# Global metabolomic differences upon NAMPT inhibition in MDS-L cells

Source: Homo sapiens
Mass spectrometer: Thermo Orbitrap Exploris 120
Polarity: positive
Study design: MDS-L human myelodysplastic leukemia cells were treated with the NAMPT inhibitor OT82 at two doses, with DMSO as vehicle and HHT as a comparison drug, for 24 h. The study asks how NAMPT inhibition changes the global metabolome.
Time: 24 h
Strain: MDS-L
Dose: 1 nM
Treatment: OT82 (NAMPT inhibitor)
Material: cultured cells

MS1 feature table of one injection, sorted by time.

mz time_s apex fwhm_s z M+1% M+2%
663.455 128 3.7e4 2 - - -
213.076 128 3.0e4 2 - - -
305.209 128 2.9e4 2 - - -
314.305 128 2.0e5 2 1 21 -
446.311 128 1.5e5 2 - - -
209.946 128 7.6e4 5 - - -
322.259 128 6.9e4 4 - - -
424.342 128 6.2e4 2 - - -
291.156 128 6.2e4 3 - - -
227.955 128 4.3e4 3 - - -
275.162 128 3.8e4 1 - - -
346.332 128 3.8e4 1 - - -
333.167 128 3.5e4 2 - - -
299.183 129 2.9e5 6 - - -
304.894 129 2.9e5 6 - - -
198.185 129 2.9e5 2 - - -
99.014 129 2.4e5 4 - - -
327.008 129 2.0e5 1 - - -
329.005 129 1.6e5 1 - - -
298.347 129 1.3e5 2 - - -
311.185 129 8.1e4 1 - - -
708.513 129 7.1e4 2 - - -
286.310 129 4.6e4 2 - - -
172.006 129 2.8e4 2 - - -
281.295 129 3.6e5 2 1 20 -
158.964 129 3.3e5 3 - - -
294.939 129 1.6e5 4 - - -
507.257 129 1.1e5 2 - - -
530.390 129 4.4e4 1 - - -
367.173 129 4.1e4 2 - - -
102.092 129 3.2e4 2 - - -
823.380 129 2.8e5 1 - - -
163.098 129 1.7e5 1 - - -
101.071 129 1.6e5 2 - - -
502.301 129 1.5e5 1 - - -
161.082 129 7.6e4 1 - - -
476.265 129 6.9e4 2 - - -
118.050 129 3.4e4 1 - - -
135.081 130 4.7e5 2 - - -
446.254 130 3.9e5 1 - - -
179.093 130 2.6e5 1 - - -
256.582 130 2.5e5 2 - - -
277.096 130 1.4e5 3 - - -
257.580 130 1.1e5 2 - - -
166.097 130 1.0e5 1 - - -
194.154 130 7.5e4 2 - - -
515.136 130 4.1e5 2 1 36 -
165.076 130 3.5e5 1 - - -
495.258 130 3.1e5 1 - - -
340.321 130 2.9e5 1 1 20 -
271.188 130 2.5e5 2 - - -
236.069 130 1.4e5 2 - - -
135.079 130 1.4e5 1 - - -
177.055 130 9.4e4 2 - - -
295.191 130 2.7e5 2 - - -
573.169 130 1.9e5 4 - - -
537.119 130 1.8e5 2 - - -
264.588 130 1.2e5 2 - - -
641.156 130 1.4e5 2 - - -
254.585 130 1.2e5 3 - - -
134.095 131 1.9e5 2 - - -
174.128 131 1.7e5 89 - - -
709.661 131 2.9e5 2 1 48 -
83.208 131 2.3e5 3 - - -
134.097 131 2.0e5 3 - - -
81.053 131 1.2e5 4 - - -
408.293 131 2.7e5 1 - - -
205.017 131 2.0e5 19 - - -
699.631 131 1.9e5 2 - - -
809.587 131 1.2e5 2 - - -
495.152 131 1.1e5 2 - - -
172.170 131 1.0e5 2 - - -
141.959 132 4.8e5 8 - - -
304.894 132 2.5e5 12 - - -
724.528 132 1.2e5 5 - - -
186.981 132 1.0e5 9 - - -
183.989 132 8.4e4 2 - - -
90.008 132 7.0e4 2 - - -
426.358 133 3.7e5 2 1 27 -
80.948 133 1.3e5 2 - - -
209.946 133 1.2e5 1 - - -
180.990 133 9.3e4 5 - - -
127.039 133 5.9e4 3 - - -
139.963 133 5.9e4 4 - - -
156.991 133 5.1e4 3 - - -
99.014 133 2.2e5 4 - - -
72.081 133 7.5e4 1 - - -
256.227 133 7.5e4 2 - - -
347.350 133 5.4e4 1 - - -
228.196 133 4.9e4 5 - - -
328.357 133 1.3e5 3 - - -
474.285 134 2.1e5 4 1 39 -
430.259 134 1.4e5 2 1 34 -
451.209 134 1.4e5 3 - - -
780.553 134 1.2e5 8 - - -
754.536 134 1.2e5 11 - - -
407.183 134 8.5e4 1 - - -
446.254 134 8.5e4 4 - - -
500.380 134 8.5e4 1 - - -
278.209 134 7.0e4 2 - - -
130.905 134 5.7e4 12 - - -
131.035 134 5.3e4 2 - - -
768.590 134 5.2e4 6 - - -
111.519 134 4.2e4 4 - - -
385.201 134 4.1e4 1 - - -
496.385 134 3.1e4 3 - - -
346.347 134 1.8e5 2 - - -
372.882 134 1.2e5 11 - - -
343.212 134 7.2e4 4 - - -
235.133 134 6.0e4 2 - - -
402.228 134 5.2e4 1 - - -
811.605 134 5.1e4 5 - - -
428.374 134 4.8e4 2 - - -
452.358 134 4.0e4 2 - - -
832.583 134 3.5e4 7 - - -
378.212 134 2.9e4 1 - - -
851.558 134 2.9e4 8 - - -
358.347 134 1.9e5 2 1 35 -
183.080 134 1.1e5 2 - - -
407.756 134 6.9e4 4 - - -
456.353 134 6.8e4 1 - - -
408.332 134 5.3e4 2 - - -
542.427 134 4.1e4 2 - - -
405.238 134 3.5e4 4 - - -
806.568 134 3.3e4 6 - - -
330.264 134 4.3e5 2 1 20 -
337.105 134 2.4e5 2 1 23 -
288.253 134 2.3e5 2 1 15 -
285.206 134 1.9e5 2 - - -
88.509 134 8.3e4 6 - - -
502.280 134 8.2e4 1 - - -
343.787 134 7.6e4 3 - - -
323.162 134 7.4e4 2 - - -
183.988 134 6.6e4 5 - - -
199.180 134 5.6e4 7 - - -
331.189 134 5.4e4 2 - - -
412.327 134 5.1e4 2 - - -
726.561 134 4.5e4 5 - - -
295.118 134 4.4e4 2 - - -
319.188 134 4.2e4 2 - - -
498.400 134 4.1e4 3 - - -
155.994 134 4.0e4 5 - - -
704.523 134 4.0e4 5 - - -
376.357 134 4.0e4 2 - - -
352.291 134 3.8e4 4 - - -
310.236 134 3.7e4 2 - - -
447.258 134 3.4e4 3 - - -
120.056 134 3.1e4 3 - - -
766.538 134 3.1e4 3 - - -
127.087 134 3.0e4 4 - - -
140.082 135 3.2e5 2 - - -
184.986 135 1.8e5 9 - - -
574.301 135 1.3e5 1 - - -
329.230 135 9.0e4 2 - - -
125.071 135 6.4e4 1 - - -
136.087 135 6.1e4 2 - - -
551.226 135 5.8e4 1 - - -
96.068 135 5.8e4 2 - - -
249.182 135 5.6e4 1 - - -
373.256 135 5.5e4 2 - - -
463.278 135 5.4e4 2 - - -
546.270 135 5.3e4 1 - - -
107.061 135 5.2e4 2 - - -
96.056 135 4.7e4 2 - - -
223.169 135 4.7e4 3 - - -
454.374 135 4.4e4 2 - - -
187.148 135 4.3e4 2 - - -
674.505 135 4.2e4 2 - - -
227.201 135 4.1e4 2 - - -
160.074 135 4.1e4 3 - - -
679.460 135 3.9e4 2 - - -
440.202 135 3.9e4 2 - - -
368.301 135 3.8e4 1 - - -
438.379 135 3.1e4 3 - - -
532.327 135 3.0e4 1 - - -
239.149 135 3.0e4 3 - - -
128.118 135 4.2e5 1 - - -
126.103 135 2.4e5 1 - - -
101.071 135 2.1e5 2 - - -
123.079 135 1.5e5 2 - - -
110.071 135 1.5e5 1 - - -
122.071 135 1.3e5 2 - - -
163.098 135 1.2e5 2 - - -
153.113 135 1.1e5 3 - - -
101.035 135 9.7e4 1 - - -
112.087 135 9.6e4 1 - - -
95.061 135 9.4e4 1 - - -
98.071 135 9.1e4 2 - - -
151.098 135 6.8e4 2 - - -
129.128 135 5.6e4 2 - - -
76.039 135 5.0e4 1 - - -
129.066 135 4.8e4 2 - - -
205.159 135 4.1e4 2 - - -
149.082 135 3.9e4 2 - - -
161.082 135 3.9e4 3 - - -
89.008 135 3.6e4 5 - - -
148.087 135 3.2e4 3 - - -
187.126 135 3.2e4 7 - - -
99.512 135 1.4e5 2 - - -
488.301 135 1.2e5 2 1 29 -
179.093 135 1.0e5 2 - - -
207.018 135 7.3e4 6 - - -
399.764 135 4.6e4 4 - - -
176.106 135 4.2e4 2 - - -
202.109 135 3.4e4 2 - - -
785.589 135 3.3e4 6 - - -
209.013 135 2.9e4 5 - - -
504.360 135 2.8e4 2 - - -
391.165 136 3.0e5 1 1 16 -
386.209 136 1.8e5 1 - - -
193.122 136 1.1e5 2 - - -
663.454 136 8.6e4 6 1 48 -
405.159 136 8.5e4 1 - - -
361.233 136 7.2e4 1 - - -
681.484 136 5.6e4 6 - - -
429.138 136 5.0e4 1 - - -
465.225 136 4.5e4 2 - - -
299.258 136 4.5e4 2 - - -
181.988 136 3.8e4 4 - - -
281.247 136 3.5e4 4 - - -
350.290 136 3.4e4 5 - - -
321.240 136 3.1e4 6 - - -
393.321 136 2.8e4 2 - - -
172.006 136 2.8e4 5 - - -
450.217 136 3.1e5 2 1 18 35
326.378 136 2.3e5 2 1 21 -
427.141 136 1.6e5 1 - - -
90.009 136 8.3e4 5 - - -
149.060 136 7.6e4 1 - - -
422.186 136 6.4e4 1 - - -
550.270 136 4.9e4 1 - - -
111.117 136 4.4e4 2 - - -
230.211 136 4.0e4 2 - - -
168.919 136 3.8e4 5 - - -
291.193 136 3.7e4 2 - - -
314.269 136 2.8e4 7 - - -
209.154 136 1.4e5 3 - - -
182.009 136 9.3e4 2 - - -
199.169 136 8.5e4 2 - - -
112.520 136 4.5e4 4 - - -
322.259 136 3.1e4 5 - - -
323.123 136 4.8e4 1 - - -
725.532 136 3.8e4 5 - - -
429.319 136 3.1e4 4 - - -
502.317 137 2.4e5 1 1 30 -
685.436 137 1.8e5 10 1 44 -
570.238 137 9.6e4 1 1 37 -
680.481 137 9.1e4 6 - - -
480.244 137 4.4e4 1 - - -
416.256 137 3.9e4 1 - - -
547.162 137 3.4e4 1 - - -
305.209 137 2.9e4 4 - - -
200.000 137 2.8e4 4 - - -
399.217 137 2.7e4 2 - - -
444.275 137 7.5e4 3 1 30 -
284.331 137 1.8e5 6 - - -
344.280 137 6.0e4 2 1 23 -
316.248 137 4.0e4 3 - - -
421.199 137 2.9e4 2 - - -
444.251 138 2.0e5 1 1 24 -
421.175 138 9.2e4 1 - - -
548.290 138 3.1e4 1 - - -
321.204 138 1.8e5 3 1 16 -
327.214 138 1.0e5 6 - - -
333.204 138 4.2e4 3 - - -
784.585 138 3.8e4 4 - - -
407.183 138 4.2e5 2 1 28 -
358.368 138 4.0e5 4 1 27 -
99.055 138 2.5e5 1 - - -
83.061 138 2.4e5 1 - - -
342.337 138 1.7e5 4 1 22 -
251.128 138 1.4e5 2 1 12 -
433.178 138 1.2e5 1 1 21 -
455.160 138 1.2e5 1 1 28 31
450.205 138 1.2e5 1 - - -
558.422 138 4.4e4 2 - - -
285.335 138 3.8e4 6 - - -
423.157 138 3.8e4 1 - - -
178.068 138 3.7e4 2 - - -
514.395 139 4.7e4 2 - - -
342.300 139 6.0e4 2 - - -
263.128 139 4.2e4 2 - - -
708.512 139 3.8e5 6 1 50 -
419.183 139 3.6e5 1 1 27 -
414.228 139 3.6e5 2 1 26 -
397.201 139 1.1e5 1 - - -
319.224 139 6.6e4 2 - - -
470.369 139 5.7e4 2 - - -
440.243 139 5.1e4 1 1 40 -
475.324 139 3.4e4 2 - - -
449.294 140 5.9e4 10 - - -
426.343 140 5.4e4 2 - - -
431.298 140 5.4e4 2 - - -
209.154 140 1.4e5 1 1 13 -
387.272 140 9.2e4 2 1 22 -
382.316 140 4.6e4 2 - - -
83.060 140 1.9e5 2 - - -
414.241 140 7.6e4 1 - - -
710.519 140 5.5e4 6 - - -
408.362 140 5.3e4 3 - - -
391.165 140 4.9e4 1 - - -
338.290 140 4.8e4 2 - - -
243.136 140 4.3e4 2 - - -
113.071 140 3.2e5 2 - - -
299.219 140 1.8e5 2 1 13 -
99.055 140 1.8e5 1 - - -
343.246 140 1.5e5 2 1 11 -
322.295 140 8.3e4 2 - - -
159.969 140 7.4e4 2 - - -
277.237 140 5.1e4 1 - - -
366.322 140 3.7e4 1 - - -
267.172 141 2.5e5 2 1 12 -
358.296 141 1.8e5 2 1 19 -
384.230 141 1.3e5 1 1 23 -
312.230 141 1.0e5 2 - - -
241.177 141 7.5e4 2 - - -
289.154 141 7.3e4 2 - - -
361.154 141 6.5e4 1 - - -
153.113 141 4.1e4 1 - - -
294.264 141 3.3e4 1 - - -
339.172 141 3.3e4 1 - - -
179.093 141 2.9e4 2 - - -
314.342 141 2.9e4 3 - - -
95.061 141 2.8e4 2 - - -
730.245 141 2.1e5 6 1 68 -
368.352 141 1.8e5 3 - - -
309.326 141 9.4e4 4 - - -
219.196 141 5.1e4 1 - - -
121.966 141 1.2e5 6 - - -
235.169 141 7.7e4 2 - - -
103.956 141 6.3e4 9 - - -
363.930 141 4.0e4 8 - - -
107.967 141 3.6e4 7 - - -
162.104 142 5.2e4 1 - - -
365.135 142 2.7e5 2 1 31 -
330.264 142 1.3e5 4 - - -
99.014 142 8.5e4 5 - - -
204.138 142 5.0e4 2 - - -
313.237 142 4.8e4 2 - - -
90.008 142 4.3e4 3 - - -
440.421 142 1.6e5 2 - - -
710.167 142 1.4e5 5 - - -
91.055 142 1.2e5 4 - - -
198.185 142 1.0e5 2 - - -
170.096 142 9.8e4 16 - - -
765.724 142 5.4e4 3 - - -
508.857 142 4.9e4 11 - - -
145.170 142 3.8e4 4 - - -
134.095 142 3.6e4 4 - - -
703.215 143 2.5e5 4 1 57 25
268.300 143 1.0e5 3 - - -
67.042 143 9.5e4 10 - - -
393.309 143 7.6e4 4 - - -
459.356 143 6.0e4 1 - - -
490.870 143 5.8e4 4 - - -
371.327 143 5.7e4 4 - - -
90.216 143 4.5e4 4 - - -
189.070 143 2.8e4 7 - - -
702.214 143 3.4e5 5 - - -
723.143 143 8.9e4 5 - - -
725.142 143 5.6e4 4 - - -
769.558 143 4.9e4 4 - - -
573.907 143 4.0e4 4 - - -
88.076 143 1.0e5 2 - - -
383.204 143 7.6e4 2 - - -
133.905 143 3.3e4 6 - - -
708.170 143 4.9e5 4 1 61 -
444.309 143 2.8e5 1 1 31 -
732.244 143 8.9e4 6 1 52 -
445.256 143 7.5e4 2 - - -
724.144 143 7.4e4 3 - - -
428.373 143 7.1e4 3 - - -
430.389 143 6.0e4 4 - - -
243.942 143 5.5e4 7 - - -
242.096 143 4.8e4 3 - - -
79.029 144 1.2e5 8 - - -
850.555 144 6.3e4 3 - - -
711.166 144 5.5e4 4 - - -
134.097 144 3.6e4 4 - - -
183.988 144 3.4e4 3 - - -
110.522 144 1.4e5 3 - - -
405.261 144 1.1e5 1 - - -
95.061 144 9.6e4 2 - - -
166.097 144 8.6e4 2 - - -
108.068 144 8.6e4 1 - - -
179.093 144 8.5e4 5 - - -
449.287 144 7.4e4 1 - - -
149.082 144 7.0e4 1 - - -
82.053 144 6.3e4 2 - - -
343.212 144 5.8e4 2 - - -
361.234 144 1.0e5 1 - - -
405.168 144 3.7e4 2 - - -
572.437 144 3.5e4 2 - - -
87.092 144 2.5e5 2 - - -
528.411 144 5.4e4 3 - - -
74.060 144 4.9e4 4 - - -
138.103 144 4.5e4 2 - - -
72.081 144 4.3e4 6 - - -
135.079 144 3.1e4 3 - - -
109.076 144 2.8e4 2 - - -
